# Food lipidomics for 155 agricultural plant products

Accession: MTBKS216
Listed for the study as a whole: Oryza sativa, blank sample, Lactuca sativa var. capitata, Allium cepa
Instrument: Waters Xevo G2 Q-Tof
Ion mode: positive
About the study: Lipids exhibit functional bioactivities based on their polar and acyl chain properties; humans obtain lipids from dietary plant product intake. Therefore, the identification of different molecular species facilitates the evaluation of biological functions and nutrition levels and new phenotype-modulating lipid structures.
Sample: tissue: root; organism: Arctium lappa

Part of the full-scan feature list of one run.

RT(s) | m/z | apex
642 | 158.156 | 3.0e2
642 | 575.500 | 2.8e2
643 | 1127.072 | 8.9e2
643 | 714.516 | 9.5e2
643 | 1129.055 | 4.7e2
643 | 713.499 | 3.1e2
644 | 1128.071 | 6.2e2
644 | 719.466 | 3.8e2
644 | 207.156 | 2.8e2
644 | 697.473 | 2.9e2
645 | 1127.060 | 8.6e2
645 | 188.954 | 6.5e2
645 | 695.458 | 4.3e2
645 | 691.513 | 4.0e2
645 | 338.343 | 3.6e2
645 | 717.455 | 3.8e2
645 | 689.506 | 3.3e2
645 | 130.050 | 3.2e2
645 | 872.572 | 2.7e2
646 | 696.478 | 3.0e2
646 | 575.504 | 4.7e2
646 | 719.445 | 3.3e2
647 | 871.564 | 6.2e2
647 | 125.108 | 3.2e2
647 | 688.492 | 2.9e2
647 | 714.531 | 5.4e2
647 | 1069.974 | 4.6e2
647 | 169.136 | 7.7e2
648 | 715.515 | 5.3e2
648 | 128.107 | 3.7e2
648 | 190.964 | 5.4e2
648 | 695.446 | 4.7e2
648 | 409.383 | 3.5e2
648 | 171.145 | 3.0e2
648 | 1127.083 | 5.0e2
649 | 714.506 | 9.4e2
649 | 149.026 | 7.2e2
649 | 713.482 | 5.8e2
649 | 190.956 | 6.9e2
649 | 129.099 | 3.7e2
649 | 170.118 | 3.3e2
649 | 719.452 | 4.2e2
649 | 712.497 | 5.0e2
649 | 128.105 | 3.4e2
650 | 167.035 | 4.7e2
650 | 139.125 | 3.7e2
650 | 695.464 | 4.0e2
650 | 125.104 | 3.1e2
650 | 688.484 | 3.0e2
651 | 129.100 | 6.0e2
651 | 575.517 | 4.4e2
651 | 697.445 | 3.7e2
651 | 717.446 | 3.2e2
651 | 151.124 | 2.9e2
652 | 190.959 | 9.2e2
652 | 128.108 | 5.8e2
652 | 713.500 | 3.5e2
652 | 183.151 | 3.8e2
653 | 697.459 | 3.7e2
653 | 207.161 | 2.8e2
654 | 169.133 | 6.4e2
654 | 111.087 | 2.9e2
654 | 171.138 | 2.7e2
654 | 129.099 | 4.9e2
654 | 183.150 | 4.7e2
654 | 719.462 | 3.0e2
654 | 893.522 | 7.4e2
654 | 241.203 | 4.0e2
654 | 718.466 | 2.9e2
655 | 714.516 | 6.2e2
655 | 691.521 | 4.3e2
655 | 129.104 | 3.6e2
655 | 988.878 | 3.5e2
656 | 715.503 | 4.3e2
656 | 695.483 | 4.1e2
656 | 139.043 | 3.8e2
656 | 693.441 | 3.3e2
656 | 409.378 | 4.2e2
656 | 392.288 | 3.0e2
657 | 118.084 | 3.1e2
657 | 125.108 | 3.3e2
657 | 872.572 | 4.1e2
657 | 715.519 | 3.6e2
657 | 111.092 | 3.0e2
657 | 697.488 | 2.9e2
657 | 695.448 | 2.7e2
658 | 690.503 | 8.0e2
658 | 392.296 | 4.2e2
658 | 712.477 | 3.9e2
658 | 758.576 | 2.7e2
658 | 575.509 | 3.7e2
658 | 871.561 | 3.6e2
659 | 690.514 | 7.1e2
659 | 279.158 | 6.1e2
659 | 712.494 | 5.8e2
659 | 241.201 | 3.0e2
659 | 139.124 | 3.5e2
659 | 188.954 | 9.2e2
659 | 125.106 | 3.6e2
659 | 719.465 | 3.1e2
